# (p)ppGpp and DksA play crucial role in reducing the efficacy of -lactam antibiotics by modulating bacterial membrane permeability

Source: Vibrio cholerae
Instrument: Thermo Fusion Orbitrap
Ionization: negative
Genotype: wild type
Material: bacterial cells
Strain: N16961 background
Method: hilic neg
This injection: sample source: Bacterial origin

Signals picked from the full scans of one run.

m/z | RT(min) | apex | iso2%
332.940 | 3.36 | 1.5e4 | -
362.796 | 3.36 | 1.3e4 | -
532.965 | 3.36 | 1.3e4 | -
154.975 | 3.36 | 1.1e4 | -
498.776 | 3.36 | 1.1e4 | -
306.835 | 3.36 | 1.0e4 | -
498.986 | 3.36 | 8.7e3 | -
294.984 | 3.36 | 8.6e3 | -
540.873 | 3.36 | 8.0e3 | -
406.872 | 3.36 | 6.8e3 | -
542.871 | 3.36 | 6.4e3 | -
250.908 | 3.36 | 5.6e3 | -
423.056 | 3.39 | 3.7e4 | -
286.867 | 3.39 | 2.1e4 | -
176.975 | 3.39 | 1.8e4 | -
117.032 | 3.39 | 1.0e4 | -
201.802 | 3.39 | 8.1e3 | -
461.012 | 3.39 | 7.4e3 | -
502.917 | 3.39 | 7.3e3 | -
314.867 | 3.39 | 7.2e3 | -
185.007 | 3.39 | 6.1e3 | -
322.898 | 3.39 | 6.0e3 | -
336.914 | 3.39 | 5.9e3 | -
556.945 | 3.39 | 5.8e3 | -
508.664 | 3.39 | 5.5e3 | -
473.218 | 3.39 | 5.1e3 | -
674.501 | 3.39 | 5.1e3 | -
264.885 | 3.42 | 1.9e4 | -
572.919 | 3.42 | 1.3e4 | -
152.996 | 3.42 | 9.1e3 | -
486.818 | 3.42 | 7.6e3 | -
300.997 | 3.45 | 3.7e4 | -
338.953 | 3.45 | 2.3e4 | -
376.909 | 3.45 | 1.1e4 | -
468.248 | 3.45 | 5.8e3 | -
211.134 | 3.45 | 5.5e3 | -
152.035 | 3.48 | 3.1e4 | -
412.885 | 3.48 | 1.1e4 | -
488.815 | 3.48 | 6.8e3 | -
360.935 | 3.48 | 6.6e3 | -
127.001 | 3.51 | 5.6e4 | -
349.077 | 3.51 | 9.3e3 | -
449.012 | 3.51 | 8.3e3 | -
573.111 | 3.51 | 7.9e3 | -
124.001 | 3.51 | 5.7e3 | -
269.081 | 3.51 | 5.6e3 | -
188.093 | 3.54 | 3.3e4 | -
257.819 | 3.54 | 2.6e4 | -
133.015 | 3.54 | 1.8e4 | -
299.905 | 3.54 | 8.1e3 | -
186.829 | 3.54 | 5.4e3 | -
351.035 | 3.57 | 4.4e4 | -
135.031 | 3.57 | 2.1e4 | -
424.968 | 3.57 | 9.2e3 | -
159.103 | 3.57 | 6.3e3 | -
327.029 | 3.57 | 6.0e3 | -
645.064 | 3.57 | 5.4e3 | -
118.969 | 3.57 | 5.2e3 | -
187.098 | 3.60 | 2.9e4 | -
413.095 | 3.60 | 1.4e4 | -
396.154 | 3.60 | 1.2e4 | -
196.073 | 3.60 | 1.1e4 | -
335.881 | 3.60 | 1.1e4 | -
342.010 | 3.60 | 1.0e4 | -
259.816 | 3.60 | 9.4e3 | -
335.061 | 3.60 | 8.5e3 | -
248.973 | 3.60 | 8.4e3 | -
418.934 | 3.60 | 8.1e3 | -
609.087 | 3.60 | 7.2e3 | -
546.966 | 3.60 | 5.8e3 | -
139.023 | 3.63 | 2.8e4 | -
133.015 | 3.63 | 2.1e4 | -
451.051 | 3.63 | 1.9e4 | -
524.984 | 3.63 | 1.9e4 | -
562.940 | 3.63 | 1.4e4 | -
487.028 | 3.63 | 1.1e4 | -
489.007 | 3.63 | 1.0e4 | -
248.019 | 3.63 | 8.2e3 | -
564.937 | 3.63 | 8.1e3 | -
526.981 | 3.63 | 7.7e3 | -
598.917 | 3.63 | 7.2e3 | -
638.870 | 3.63 | 6.7e3 | -
221.067 | 3.63 | 6.5e3 | -
372.988 | 3.63 | 6.4e3 | -
259.952 | 3.63 | 5.9e3 | -
144.030 | 3.63 | 5.6e3 | -
231.135 | 3.66 | 1.7e4 | -
121.944 | 3.69 | 6.7e3 | -
110.025 | 3.69 | 6.1e3 | -
223.975 | 3.72 | 1.3e4 | -
188.016 | 3.72 | 1.1e4 | -
297.907 | 3.72 | 1.1e4 | -
333.884 | 3.72 | 1.0e4 | -
203.104 | 3.72 | 7.2e3 | -
244.130 | 3.72 | 6.0e3 | -
178.037 | 3.72 | 5.4e3 | -
554.630 | 3.75 | 1.7e4 | -
122.033 | 3.75 | 7.5e3 | -
558.625 | 3.75 | 7.0e3 | -
616.584 | 3.75 | 6.6e3 | -
